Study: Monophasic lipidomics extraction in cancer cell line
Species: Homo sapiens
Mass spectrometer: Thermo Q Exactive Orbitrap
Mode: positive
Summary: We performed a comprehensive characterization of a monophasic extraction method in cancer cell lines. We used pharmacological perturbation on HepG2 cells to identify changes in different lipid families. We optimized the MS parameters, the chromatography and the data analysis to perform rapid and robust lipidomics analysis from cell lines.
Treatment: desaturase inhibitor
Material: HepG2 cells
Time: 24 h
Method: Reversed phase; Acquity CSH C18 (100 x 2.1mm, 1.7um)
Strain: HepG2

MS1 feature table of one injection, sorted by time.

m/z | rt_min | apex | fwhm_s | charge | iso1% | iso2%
861.705 | 8.70 | 1.4e6 | 7 | - | - | -
772.075 | 8.72 | 2.6e6 | 7 | - | - | -
798.540 | 8.72 | 2.3e6 | 8 | 1 | 52 | -
761.455 | 8.72 | 2.1e6 | 6 | - | - | -
763.141 | 8.72 | 1.1e6 | 5 | - | - | -
744.603 | 8.74 | 2.4e6 | 5 | - | - | -
643.567 | 8.75 | 1.9e6 | 6 | - | - | -
903.597 | 8.75 | 1.6e6 | 4 | - | - | -
667.509 | 8.75 | 1.3e6 | 24 | - | - | -
908.665 | 8.76 | 1.0e6 | 5 | - | - | -
651.536 | 8.78 | 2.1e6 | 4 | 1 | 50 | -
813.607 | 8.80 | 5.1e6 | 5 | - | - | -
601.519 | 8.80 | 3.1e6 | 5 | 1 | 45 | -
783.637 | 8.80 | 1.6e6 | 12 | - | - | -
787.003 | 8.80 | 1.4e6 | 6 | - | - | -
787.664 | 8.82 | 5.8e6 | 8 | - | - | -
787.180 | 8.82 | 4.0e6 | 6 | - | - | -
764.519 | 8.82 | 2.8e6 | 6 | 1 | 58 | -
824.560 | 8.82 | 2.2e6 | 8 | 1 | 56 | -
802.555 | 8.82 | 1.4e6 | 5 | - | - | -
638.608 | 8.82 | 9.0e5 | 7 | - | - | -
556.494 | 8.82 | 7.2e5 | 4 | - | - | -
786.039 | 8.84 | 3.3e6 | 5 | - | - | -
848.611 | 8.84 | 1.9e6 | 6 | - | - | -
873.703 | 8.84 | 1.2e6 | 10 | - | - | -
560.503 | 8.84 | 1.0e6 | 5 | - | - | -
870.602 | 8.84 | 9.5e5 | 4 | - | - | -
593.552 | 8.84 | 7.9e5 | 5 | - | - | -
906.564 | 8.86 | 2.5e6 | 6 | - | - | -
625.626 | 8.86 | 1.8e6 | 4 | 1 | 63 | -
668.617 | 8.86 | 9.7e5 | 5 | - | - | -
627.535 | 8.87 | 3.0e6 | 6 | 1 | 45 | -
777.560 | 8.87 | 1.8e6 | 4 | 1 | 35 | -
774.254 | 8.87 | 1.7e6 | 4 | - | - | -
799.543 | 8.89 | 8.4e5 | 8 | - | - | -
899.664 | 8.89 | 5.0e5 | 8 | - | - | -
818.604 | 8.91 | 1.8e6 | 5 | - | - | -
813.553 | 8.91 | 7.9e5 | 5 | - | - | -
552.508 | 8.91 | 5.4e5 | 11 | - | - | -
780.552 | 8.91 | 5.0e5 | 5 | - | - | -
888.645 | 8.92 | 3.4e6 | 7 | 1 | 58 | -
887.559 | 8.92 | 2.3e6 | 5 | 1 | 53 | -
812.538 | 8.92 | 2.0e6 | 10 | 1 | 49 | -
582.509 | 8.92 | 1.4e6 | 7 | 1 | 41 | -
658.582 | 8.92 | 3.7e5 | 5 | - | - | -
834.599 | 8.94 | 2.3e6 | 10 | - | - | -
820.581 | 8.96 | 2.4e6 | 6 | 1 | 54 | 18
797.590 | 8.96 | 1.2e6 | 7 | - | - | -
881.545 | 8.96 | 1.0e6 | 8 | - | - | -
828.572 | 8.96 | 9.0e5 | 13 | 1 | 50 | -
861.703 | 8.96 | 6.4e5 | 8 | - | - | -
526.433 | 8.96 | 2.6e5 | 10 | - | - | -
782.600 | 8.96 | 2.2e5 | 12 | - | - | -
564.535 | 8.98 | 3.4e6 | 6 | 1 | 53 | -
892.670 | 8.98 | 2.5e6 | 5 | 1 | 57 | -
710.590 | 8.98 | 2.2e6 | 5 | 1 | 48 | -
761.532 | 8.98 | 1.8e6 | 8 | - | - | -
546.524 | 8.98 | 1.6e6 | 5 | - | - | -
841.573 | 8.98 | 1.1e6 | 6 | - | - | -
755.605 | 8.98 | 8.2e5 | 5 | - | - | -
847.693 | 8.98 | 8.0e5 | 10 | - | - | -
577.519 | 8.99 | 5.4e6 | 6 | 1 | 42 | 11
809.651 | 8.99 | 3.6e6 | 7 | 1 | 53 | 16
759.637 | 8.99 | 1.9e6 | 15 | - | - | -
805.645 | 8.99 | 1.5e6 | 6 | 1 | 53 | -
577.494 | 8.99 | 1.4e6 | 6 | - | - | -
848.611 | 8.99 | 1.2e6 | 5 | - | - | -
632.528 | 8.99 | 1.0e6 | 5 | - | - | -
719.608 | 8.99 | 9.2e5 | 5 | - | - | -
719.476 | 8.99 | 9.1e5 | 5 | - | - | -
578.495 | 8.99 | 8.4e5 | 7 | - | - | -
819.660 | 8.99 | 8.1e5 | 4 | - | - | -
756.498 | 8.99 | 5.6e5 | 4 | - | - | -
934.640 | 9.01 | 2.7e6 | 13 | 1 | 42 | -
913.574 | 9.01 | 1.9e6 | 5 | 1 | 53 | -
775.678 | 9.01 | 6.5e5 | 4 | - | - | -
778.616 | 9.01 | 5.1e5 | 8 | - | - | -
844.656 | 9.01 | 4.8e5 | 8 | - | - | -
795.608 | 9.01 | 4.7e5 | 4 | - | - | -
603.511 | 9.03 | 7.6e5 | 11 | - | - | -
341.305 | 9.03 | 5.5e5 | 5 | - | - | -
628.495 | 9.03 | 4.1e5 | 4 | - | - | -
855.658 | 9.05 | 3.1e6 | 5 | 1 | 55 | 21
869.674 | 9.05 | 2.1e6 | 5 | 1 | 49 | 18
914.664 | 9.05 | 4.8e5 | 6 | - | - | -
603.535 | 9.07 | 2.8e6 | 10 | 1 | 50 | 18
806.568 | 9.07 | 1.7e6 | 6 | 1 | 44 | -
820.620 | 9.07 | 1.4e6 | 6 | - | - | -
806.510 | 9.07 | 9.6e5 | 6 | 1 | 50 | -
883.687 | 9.07 | 6.0e5 | 5 | - | - | -
653.550 | 9.07 | 4.0e5 | 5 | - | - | -
826.676 | 9.07 | 3.5e5 | 5 | - | - | -
744.025 | 9.07 | 3.4e5 | 5 | - | - | -
778.559 | 9.08 | 3.1e6 | 9 | 1 | 47 | 31
850.630 | 9.08 | 1.3e6 | 19 | 1 | 48 | 25
896.624 | 9.08 | 1.0e6 | 6 | 1 | 52 | -
604.511 | 9.08 | 8.6e5 | 4 | - | - | -
658.541 | 9.08 | 6.9e5 | 6 | 1 | 45 | -
845.673 | 9.08 | 4.7e5 | 6 | - | - | -
619.566 | 9.08 | 4.6e5 | 6 | - | - | -
846.639 | 9.08 | 3.2e5 | 4 | - | - | -
511.472 | 9.08 | 2.7e5 | 9 | - | - | -
829.679 | 9.10 | 3.1e6 | 5 | 1 | 62 | -
778.590 | 9.10 | 2.9e6 | 5 | 1 | 54 | -
904.675 | 9.10 | 8.0e5 | 5 | 1 | 41 | -
754.619 | 9.10 | 7.5e5 | 5 | 1 | 71 | -
736.544 | 9.10 | 7.3e5 | 5 | 1 | 46 | -
785.656 | 9.10 | 5.4e5 | 9 | - | - | -
910.493 | 9.10 | 5.4e5 | 4 | - | - | -
962.716 | 9.10 | 5.1e5 | 5 | - | - | -
777.646 | 9.10 | 4.0e5 | 4 | - | - | -
708.512 | 9.10 | 3.3e5 | 5 | - | - | -
907.561 | 9.10 | 3.1e5 | 5 | - | - | -
890.652 | 9.10 | 2.8e5 | 7 | - | - | -
803.662 | 9.12 | 1.9e6 | 6 | 1 | 56 | -
707.492 | 9.12 | 4.4e5 | 10 | - | - | -
876.648 | 9.12 | 4.2e5 | 10 | 1 | 74 | -
868.544 | 9.12 | 3.4e5 | 4 | - | - | -
639.638 | 9.14 | 3.8e5 | 3 | - | - | -
860.479 | 9.14 | 3.7e5 | 6 | - | - | -
838.557 | 9.14 | 3.7e5 | 6 | - | - | -
638.609 | 9.14 | 2.3e5 | 13 | - | - | -
657.583 | 9.15 | 2.9e6 | 5 | 1 | 49 | 13
816.576 | 9.15 | 2.7e6 | 20 | - | - | -
796.620 | 9.15 | 2.4e6 | 7 | 1 | 45 | -
939.594 | 9.15 | 2.3e6 | 4 | 1 | 48 | 16
917.613 | 9.15 | 2.2e6 | 5 | 1 | 59 | -
552.535 | 9.15 | 1.8e6 | 5 | 1 | 42 | -
741.526 | 9.15 | 1.2e6 | 6 | - | - | -
534.524 | 9.15 | 9.4e5 | 4 | 1 | 38 | -
774.031 | 9.15 | 4.7e5 | 12 | - | - | -
728.522 | 9.15 | 4.4e5 | 7 | 1 | 37 | -
899.720 | 9.15 | 2.9e5 | 10 | - | - | -
862.707 | 9.15 | 2.9e5 | 12 | - | - | -
706.539 | 9.17 | 5.2e6 | 7 | 1 | 48 | 11
834.598 | 9.17 | 4.6e6 | 6 | 1 | 47 | -
627.640 | 9.17 | 2.4e6 | 6 | 1 | 39 | 10
894.560 | 9.17 | 1.7e6 | 7 | 1 | 53 | -
794.606 | 9.17 | 1.5e6 | 5 | 1 | 71 | -
932.573 | 9.17 | 1.2e6 | 5 | 1 | 56 | -
562.517 | 9.17 | 1.1e6 | 4 | 1 | 33 | -
584.574 | 9.17 | 1.0e6 | 5 | 1 | 33 | -
1080.065 | 9.17 | 8.9e5 | 4 | - | - | -
641.655 | 9.17 | 8.6e5 | 4 | - | - | -
522.523 | 9.17 | 7.4e5 | 5 | 1 | 38 | -
773.585 | 9.17 | 7.2e5 | 13 | - | - | -
775.173 | 9.17 | 4.8e5 | 9 | 3 | 98 | -
850.571 | 9.17 | 4.2e5 | 7 | 1 | 51 | -
653.593 | 9.17 | 4.0e5 | 5 | - | - | -
570.509 | 9.17 | 3.8e5 | 13 | - | - | -
598.590 | 9.17 | 3.5e5 | 6 | - | - | -
960.653 | 9.17 | 3.3e5 | 10 | - | - | -
954.555 | 9.17 | 2.8e5 | 7 | - | - | -
925.678 | 9.17 | 2.5e5 | 4 | 1 | 73 | -
797.585 | 9.19 | 2.8e6 | 12 | - | - | -
970.720 | 9.19 | 9.0e5 | 4 | 1 | 46 | -
811.666 | 9.19 | 8.9e5 | 5 | - | - | -
774.048 | 9.19 | 5.4e5 | 5 | - | - | -
646.611 | 9.19 | 4.2e5 | 4 | - | - | -
916.540 | 9.19 | 4.1e5 | 7 | 1 | 67 | -
1050.678 | 9.19 | 3.9e5 | 4 | - | - | -
978.458 | 9.19 | 3.6e5 | 10 | 1 | 61 | -
1076.433 | 9.19 | 3.5e5 | 14 | - | - | -
860.616 | 9.19 | 3.4e5 | 11 | - | - | -
846.598 | 9.19 | 3.3e5 | 10 | - | - | -
905.611 | 9.19 | 2.6e5 | 11 | - | - | -
875.718 | 9.19 | 2.5e5 | 10 | 1 | 62 | -
664.623 | 9.19 | 2.3e5 | 4 | - | - | -
571.513 | 9.19 | 2.3e5 | 10 | - | - | -
770.607 | 9.21 | 4.9e6 | 10 | 1 | 41 | -
797.654 | 9.21 | 4.0e6 | 7 | 1 | 60 | 12
988.730 | 9.21 | 3.7e6 | 5 | 1 | 65 | 24
776.562 | 9.21 | 2.2e6 | 4 | 1 | 58 | -
820.621 | 9.21 | 1.2e6 | 6 | 1 | 65 | -
831.658 | 9.21 | 1.0e6 | 7 | 1 | 78 | 37
1010.709 | 9.21 | 8.8e5 | 5 | 1 | 73 | -
782.512 | 9.21 | 5.8e5 | 13 | 1 | 51 | -
818.640 | 9.21 | 5.7e5 | 10 | 1 | 52 | -
1112.649 | 9.21 | 5.1e5 | 4 | 1 | 69 | -
887.659 | 9.21 | 4.6e5 | 9 | - | - | -
775.153 | 9.21 | 4.4e5 | 10 | - | - | -
1090.673 | 9.21 | 4.1e5 | 4 | 1 | 95 | -
878.594 | 9.21 | 3.9e5 | 7 | 1 | 78 | -
1058.290 | 9.21 | 2.7e5 | 4 | - | - | -
846.675 | 9.21 | 2.5e5 | 10 | - | - | -
680.523 | 9.21 | 2.4e5 | 20 | - | - | -
1121.996 | 9.21 | 2.3e5 | 28 | - | - | -
771.638 | 9.23 | 3.6e6 | 6 | 1 | 49 | -
822.596 | 9.23 | 1.9e6 | 8 | 1 | 48 | -
817.579 | 9.23 | 1.3e6 | 19 | - | - | -
788.516 | 9.23 | 4.8e5 | 6 | - | - | -
832.589 | 9.23 | 2.6e5 | 4 | - | - | -
490.498 | 9.23 | 2.4e5 | 4 | - | - | -
940.674 | 9.23 | 2.3e5 | 4 | - | - | -
1042.671 | 9.24 | 2.9e6 | 5 | 1 | 62 | 22
962.714 | 9.24 | 1.9e6 | 5 | 1 | 64 | 20
726.543 | 9.24 | 1.1e6 | 6 | 1 | 42 | 21
806.569 | 9.24 | 1.1e6 | 4 | 1 | 45 | -
920.577 | 9.24 | 4.7e5 | 10 | 1 | 57 | -
984.697 | 9.24 | 4.3e5 | 5 | 1 | 65 | -
1086.633 | 9.24 | 3.3e5 | 4 | - | - | -
703.577 | 9.24 | 3.3e5 | 33 | - | - | -
281.165 | 9.24 | 2.8e5 | 27 | - | - | -
747.639 | 9.26 | 5.2e6 | 5 | 1 | 46 | 11
806.625 | 9.26 | 1.3e6 | 5 | 1 | 50 | 16
922.639 | 9.26 | 9.7e5 | 7 | 1 | 61 | 18
843.658 | 9.26 | 5.8e5 | 4 | 1 | 82 | -
1126.733 | 9.26 | 4.3e5 | 5 | - | - | -
615.535 | 9.26 | 4.2e5 | 5 | - | - | -
596.526 | 9.26 | 4.2e5 | 15 | - | - | -
786.540 | 9.26 | 4.1e5 | 5 | - | - | -
838.561 | 9.26 | 3.7e5 | 11 | 1 | 57 | -
645.583 | 9.26 | 3.6e5 | 6 | 1 | 46 | -
882.561 | 9.26 | 3.4e5 | 10 | 1 | 48 | -
794.511 | 9.26 | 2.9e5 | 4 | - | - | -
887.720 | 9.26 | 2.5e5 | 6 | - | - | -
768.587 | 9.26 | 2.2e5 | 6 | - | - | -
778.535 | 9.28 | 4.5e6 | 6 | 1 | 44 | 13
898.494 | 9.28 | 9.7e5 | 5 | 1 | 40 | -
742.620 | 9.28 | 3.9e5 | 4 | - | - | -
927.592 | 9.28 | 3.4e5 | 5 | 1 | 56 | -
759.638 | 9.30 | 2.1e6 | 5 | - | - | -
584.562 | 9.30 | 8.7e5 | 5 | 1 | 48 | -
753.565 | 9.30 | 8.1e5 | 6 | 1 | 37 | -
592.567 | 9.30 | 6.0e5 | 6 | 1 | 46 | -
338.342 | 9.30 | 4.4e5 | 31 | - | - | -
784.663 | 9.30 | 4.2e5 | 4 | - | - | -
550.629 | 9.30 | 5.5e6 | 8 | 1 | 41 | 9
782.570 | 9.30 | 4.9e6 | 8 | 1 | 48 | -
752.602 | 9.30 | 1.6e6 | 4 | 1 | 44 | -
804.549 | 9.30 | 5.1e5 | 5 | 1 | 45 | -
568.567 | 9.30 | 4.9e5 | 6 | 1 | 33 | -
641.515 | 9.30 | 4.4e5 | 7 | 1 | 49 | -
817.724 | 9.30 | 3.6e5 | 4 | 1 | 59 | -
697.479 | 9.30 | 2.7e5 | 20 | 1 | 44 | -
482.405 | 9.30 | 2.7e5 | 35 | - | - | -
329.005 | 9.30 | 2.5e5 | 27 | - | - | -
300.145 | 9.30 | 2.2e5 | 19 | - | - | -
623.503 | 9.30 | 2.2e5 | 4 | - | - | -
534.525 | 9.32 | 4.2e6 | 5 | 1 | 38 | 8
639.641 | 9.32 | 2.8e6 | 5 | 1 | 46 | -
960.699 | 9.32 | 1.5e6 | 5 | 1 | 51 | -
982.682 | 9.32 | 7.2e5 | 6 | 1 | 60 | -
596.573 | 9.32 | 6.1e5 | 5 | 1 | 32 | 22
582.510 | 9.32 | 3.5e5 | 9 | 1 | 47 | -
938.288 | 9.32 | 3.2e5 | 4 | 1 | 91 | 75
610.589 | 9.32 | 2.7e5 | 5 | 1 | 34 | -
665.595 | 9.32 | 2.5e5 | 4 | 1 | 50 | -
653.657 | 9.33 | 7.4e5 | 5 | 1 | 49 | -
842.564 | 9.33 | 4.7e5 | 3 | 1 | 59 | -
574.518 | 9.33 | 4.3e5 | 5 | 1 | 38 | -
916.673 | 9.33 | 4.1e5 | 6 | 1 | 54 | 21
1076.623 | 9.33 | 2.8e5 | 5 | 1 | 61 | -
934.683 | 9.34 | 4.5e6 | 5 | 1 | 57 | 18
772.622 | 9.34 | 3.6e6 | 7 | 1 | 48 | -
956.665 | 9.34 | 2.6e6 | 5 | 1 | 53 | 20
796.622 | 9.34 | 1.9e6 | 6 | 1 | 49 | -
886.495 | 9.34 | 1.4e6 | 18 | 1 | 45 | 14
516.515 | 9.34 | 4.2e5 | 5 | 1 | 35 | -
1104.431 | 9.34 | 3.9e5 | 6 | 1 | 49 | -
313.274 | 9.34 | 3.9e5 | 9 | - | - | -
699.568 | 9.34 | 2.4e5 | 7 | - | - | -
663.497 | 9.35 | 3.5e6 | 5 | 1 | 43 | 11
540.536 | 9.35 | 3.0e6 | 5 | 1 | 37 | -
728.621 | 9.35 | 9.0e5 | 5 | 1 | 50 | -
679.471 | 9.35 | 7.9e5 | 5 | - | - | -
686.568 | 9.35 | 7.6e5 | 9 | 1 | 52 | -
700.591 | 9.35 | 6.0e5 | 6 | 1 | 55 | -
492.405 | 9.35 | 5.1e5 | 17 | 1 | 35 | -
621.630 | 9.35 | 3.1e5 | 5 | 1 | 54 | -
908.477 | 9.35 | 2.7e5 | 11 | - | - | -
1098.414 | 9.35 | 2.5e5 | 18 | - | - | -
742.637 | 9.35 | 2.5e5 | 4 | 1 | 46 | -
962.527 | 9.35 | 2.4e5 | 4 | - | - | -
828.671 | 9.35 | 2.3e5 | 2 | - | - | -
984.471 | 9.35 | 2.2e5 | 14 | 1 | 55 | -
822.637 | 9.36 | 1.1e6 | 5 | 1 | 55 | -
732.591 | 9.36 | 8.7e5 | 6 | 1 | 53 | -
627.641 | 9.36 | 5.7e5 | 5 | 1 | 45 | -
382.866 | 9.36 | 4.8e5 | 14 | - | - | -
672.557 | 9.36 | 4.1e5 | 6 | 1 | 51 | -
847.690 | 9.38 | 4.2e5 | 5 | - | - | -
262.907 | 9.38 | 4.2e5 | 11 | - | - | -
452.844 | 9.38 | 3.9e5 | 13 | - | - | -
474.826 | 9.38 | 3.0e5 | 9 | - | - | -
392.943 | 9.38 | 2.6e5 | 15 | - | - | -
366.264 | 9.38 | 2.4e6 | 19 | 1 | 23 | -
478.390 | 9.38 | 1.4e6 | 18 | 1 | 33 | -
354.285 | 9.38 | 9.8e5 | 237 | - | - | -
301.141 | 9.38 | 9.0e5 | 18 | - | - | -
380.280 | 9.38 | 7.3e5 | 18 | - | - | -
582.546 | 9.38 | 6.9e5 | 4 | 1 | 36 | -
936.511 | 9.38 | 4.8e5 | 4 | 1 | 54 | -
564.536 | 9.38 | 4.8e5 | 5 | 1 | 49 | -
864.575 | 9.38 | 3.4e5 | 9 | 1 | 54 | -
373.912 | 9.38 | 2.9e5 | 17 | - | - | -
1096.657 | 9.38 | 2.4e5 | 4 | - | - | -
994.719 | 9.38 | 2.3e5 | 4 | - | - | -
816.547 | 9.39 | 1.7e6 | 5 | 1 | 47 | 17
1052.694 | 9.39 | 1.0e6 | 5 | 1 | 57 | 22
689.512 | 9.39 | 8.5e5 | 5 | 1 | 55 | 19
972.737 | 9.39 | 5.3e5 | 5 | 1 | 62 | -
711.567 | 9.39 | 4.0e5 | 6 | - | - | -
753.549 | 9.39 | 3.9e5 | 2 | - | - | -
934.639 | 9.39 | 3.5e5 | 4 | 1 | 58 | -
413.267 | 9.39 | 3.0e5 | 16 | 1 | 32 | -
754.635 | 9.39 | 2.9e5 | 4 | 1 | 54 | -
430.862 | 9.39 | 2.4e5 | 13 | - | - | -
684.557 | 9.40 | 4.7e6 | 6 | 1 | 53 | -
608.526 | 9.40 | 1.4e6 | 7 | 1 | 41 | 11
842.593 | 9.40 | 1.2e6 | 7 | 1 | 62 | 16
912.510 | 9.40 | 1.2e6 | 8 | 1 | 47 | 14
566.551 | 9.40 | 5.5e5 | 14 | 1 | 40 | -
613.481 | 9.40 | 3.4e5 | 7 | - | - | -
804.578 | 9.40 | 3.3e5 | 17 | 1 | 59 | -
846.601 | 9.40 | 3.1e5 | 7 | 1 | 60 | -
265.143 | 9.40 | 3.0e5 | 21 | - | - | -
424.364 | 9.40 | 3.0e5 | 25 | - | - | -
1130.449 | 9.40 | 2.7e5 | 8 | - | - | -
614.485 | 9.40 | 2.5e5 | 17 | - | - | -
1102.443 | 9.40 | 2.3e5 | 7 | 1 | 60 | -
1124.426 | 9.40 | 2.2e5 | 8 | - | - | -
792.552 | 9.42 | 5.2e6 | 8 | 1 | 49 | -
1099.319 | 9.42 | 3.1e6 | 4 | 1 | 105 | 93
773.654 | 9.42 | 1.3e6 | 5 | 1 | 49 | -
888.647 | 9.42 | 1.3e6 | 5 | 1 | 62 | -
1114.335 | 9.42 | 1.1e6 | 4 | 1 | 87 | 75
1113.336 | 9.42 | 8.6e5 | 4 | - | - | -
1143.391 | 9.42 | 4.4e5 | 5 | 1 | 107 | 63
878.662 | 9.42 | 4.4e5 | 5 | 1 | 67 | -
948.656 | 9.42 | 3.9e5 | 5 | 1 | 66 | -
629.553 | 9.42 | 3.5e5 | 9 | 1 | 43 | -
857.670 | 9.42 | 3.3e5 | 3 | 1 | 81 | -
808.525 | 9.42 | 3.2e5 | 8 | 1 | 63 | -
868.608 | 9.42 | 3.0e5 | 12 | 1 | 61 | -
782.646 | 9.42 | 2.8e5 | 6 | 1 | 50 | -
1142.384 | 9.42 | 2.8e5 | 5 | - | - | -
1087.320 | 9.42 | 2.7e5 | 4 | 1 | 88 | -
934.491 | 9.42 | 2.5e5 | 8 | - | - | -
1086.325 | 9.42 | 2.4e5 | 4 | - | - | -
823.672 | 9.42 | 2.2e5 | 5 | - | - | -
747.639 | 9.44 | 5.6e6 | 5 | 1 | 45 | 13
1026.677 | 9.44 | 4.2e6 | 5 | 1 | 55 | 22
862.632 | 9.44 | 3.5e6 | 5 | 1 | 57 | -
946.719 | 9.44 | 2.1e6 | 5 | 1 | 61 | 24
758.607 | 9.44 | 1.2e6 | 6 | 1 | 33 | -
968.701 | 9.44 | 8.0e5 | 5 | 1 | 63 | 27
899.723 | 9.44 | 7.7e5 | 5 | 1 | 51 | 17
1070.641 | 9.44 | 7.2e5 | 4 | 1 | 60 | 22
986.712 | 9.44 | 6.0e5 | 6 | 1 | 57 | 30
1048.659 | 9.44 | 5.5e5 | 5 | 1 | 66 | -
908.236 | 9.44 | 4.5e5 | 4 | 1 | 75 | 72
1152.744 | 9.44 | 3.4e5 | 6 | 1 | 57 | -
928.715 | 9.44 | 3.0e5 | 4 | - | - | -
1008.700 | 9.44 | 2.2e5 | 6 | - | - | -
355.288 | 9.44 | 2.2e5 | 28 | - | - | -
932.575 | 9.45 | 2.8e6 | 6 | 1 | 54 | 16
754.537 | 9.45 | 2.1e6 | 6 | 1 | 49 | -
742.620 | 9.45 | 1.5e6 | 5 | 1 | 46 | -
884.621 | 9.45 | 9.4e5 | 5 | 1 | 54 | -
954.558 | 9.45 | 8.6e5 | 6 | 1 | 58 | -
856.652 | 9.45 | 8.6e5 | 5 | - | - | -
860.611 | 9.45 | 6.1e5 | 6 | 1 | 44 | -
925.672 | 9.45 | 5.3e5 | 5 | 1 | 71 | -
874.494 | 9.45 | 4.9e5 | 6 | 1 | 62 | -
850.569 | 9.45 | 4.8e5 | 5 | 1 | 63 | -
870.672 | 9.45 | 4.6e5 | 6 | 1 | 73 | -
607.568 | 9.45 | 4.1e5 | 5 | - | - | -
889.576 | 9.45 | 3.6e5 | 5 | 1 | 69 | -
1144.497 | 9.45 | 3.5e5 | 5 | 1 | 69 | -
1052.535 | 9.45 | 3.5e5 | 4 | 1 | 52 | -
913.736 | 9.45 | 3.2e5 | 5 | - | - | -
867.593 | 9.45 | 3.1e5 | 6 | - | - | -
1150.512 | 9.45 | 2.6e5 | 4 | 1 | 39 | -
817.628 | 9.45 | 2.5e5 | 5 | - | - | -
591.534 | 9.45 | 2.4e5 | 6 | 1 | 50 | -
958.595 | 9.45 | 2.4e5 | 6 | - | - | -
1172.494 | 9.45 | 2.4e5 | 4 | 1 | 67 | -
943.745 | 9.45 | 2.3e5 | 4 | - | - | -
702.543 | 9.46 | 8.1e5 | 6 | 1 | 46 | -
960.696 | 9.46 | 6.3e5 | 5 | 1 | 62 | -
774.646 | 9.46 | 5.2e5 | 3 | 1 | 60 | -
894.613 | 9.46 | 3.6e5 | 4 | - | - | -
438.380 | 9.46 | 2.7e5 | 29 | - | - | -
758.571 | 9.48 | 5.6e6 | 10 | 1 | 44 | -
752.560 | 9.48 | 2.6e6 | 5 | 1 | 43 | 12
910.637 | 9.48 | 2.4e6 | 5 | 1 | 51 | 17
554.551 | 9.48 | 1.3e6 | 3 | 1 | 37 | -
915.595 | 9.48 | 1.0e6 | 4 | 1 | 63 | 22
633.582 | 9.48 | 9.7e5 | 5 | 1 | 43 | 12
780.549 | 9.48 | 6.4e5 | 10 | 1 | 41 | -
798.637 | 9.48 | 4.6e5 | 4 | - | - | -
578.552 | 9.48 | 3.3e5 | 6 | - | - | -
274.274 | 9.48 | 2.5e5 | 18 | - | - | -
779.564 | 9.48 | 2.3e5 | 7 | - | - | -
782.569 | 9.49 | 2.8e6 | 5 | 1 | 52 | -
778.572 | 9.49 | 6.4e5 | 5 | - | - | -
734.607 | 9.49 | 3.8e5 | 3 | 1 | 36 | -
660.559 | 9.49 | 3.0e5 | 5 | - | - | -
820.622 | 9.49 | 2.3e5 | 4 | - | - | -
